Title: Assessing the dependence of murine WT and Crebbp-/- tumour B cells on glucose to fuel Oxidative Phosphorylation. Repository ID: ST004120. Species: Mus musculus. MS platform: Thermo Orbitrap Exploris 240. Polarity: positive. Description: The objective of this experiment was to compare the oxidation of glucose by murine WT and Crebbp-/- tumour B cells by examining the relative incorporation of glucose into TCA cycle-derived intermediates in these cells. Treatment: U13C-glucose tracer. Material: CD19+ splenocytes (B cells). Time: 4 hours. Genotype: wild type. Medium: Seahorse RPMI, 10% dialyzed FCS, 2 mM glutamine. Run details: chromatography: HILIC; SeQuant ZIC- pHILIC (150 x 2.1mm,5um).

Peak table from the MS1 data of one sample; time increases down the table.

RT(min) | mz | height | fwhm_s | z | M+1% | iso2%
13.57 | 212.089 | 3.2e5 | 79 | - | - | -
13.57 | 161.107 | 3.2e5 | 19 | - | - | -
13.57 | 292.142 | 8.7e4 | 35 | - | - | -
13.57 | 709.792 | 4.4e4 | 10 | - | - | -
13.61 | 194.102 | 5.3e4 | 34 | - | - | -
13.65 | 301.147 | 7.6e4 | 12 | - | - | -
13.66 | 194.085 | 8.3e5 | 9 | - | - | -
13.68 | 257.968 | 4.3e4 | 27 | - | - | -
13.70 | 212.089 | 3.3e5 | 28 | - | - | -
13.71 | 114.055 | 4.0e4 | 207 | - | - | -
13.73 | 256.984 | 6.0e4 | 71 | - | - | -
13.75 | 95.061 | 8.1e5 | 47 | - | - | -
13.76 | 709.792 | 4.8e4 | 20 | - | - | -
13.76 | 621.319 | 4.5e4 | 20 | - | - | -
13.78 | 710.221 | 7.4e4 | 18 | - | - | -
13.78 | 280.984 | 5.1e4 | 127 | - | - | -
13.78 | 212.139 | 4.3e4 | 23 | - | - | -
13.79 | 710.364 | 4.7e4 | 16 | - | - | -
13.79 | 212.109 | 4.7e4 | 10 | - | - | -
13.81 | 212.103 | 2.9e5 | 6 | - | - | -
13.81 | 187.097 | 4.1e4 | 190 | - | - | -
13.84 | 346.982 | 6.4e4 | 91 | - | - | -
13.84 | 137.984 | 5.9e4 | 106 | - | - | -
13.84 | 545.999 | 4.9e4 | 90 | - | - | -
13.86 | 450.011 | 4.9e4 | 77 | - | - | -
13.87 | 353.927 | 4.1e4 | 134 | - | - | -
13.89 | 161.107 | 2.8e5 | 36 | - | - | -
13.89 | 100.074 | 4.7e4 | 7 | - | - | -
13.91 | 291.640 | 2.7e5 | 314 | - | - | -
13.91 | 212.108 | 6.6e4 | 14 | - | - | -
13.91 | 311.945 | 4.9e4 | 60 | - | - | -
13.92 | 97.991 | 2.7e5 | 270 | - | - | -
13.96 | 454.870 | 6.1e4 | 74 | - | - | -
13.97 | 251.054 | 6.3e4 | 95 | - | - | -
13.99 | 209.069 | 5.6e4 | 85 | - | - | -
14.00 | 144.066 | 4.0e4 | 283 | - | - | -
14.02 | 331.945 | 4.1e4 | 123 | - | - | -
14.04 | 511.733 | 1.2e5 | 99 | - | - | -
14.04 | 290.035 | 1.0e5 | 192 | - | - | -
14.04 | 212.078 | 4.5e4 | 17 | - | - | -
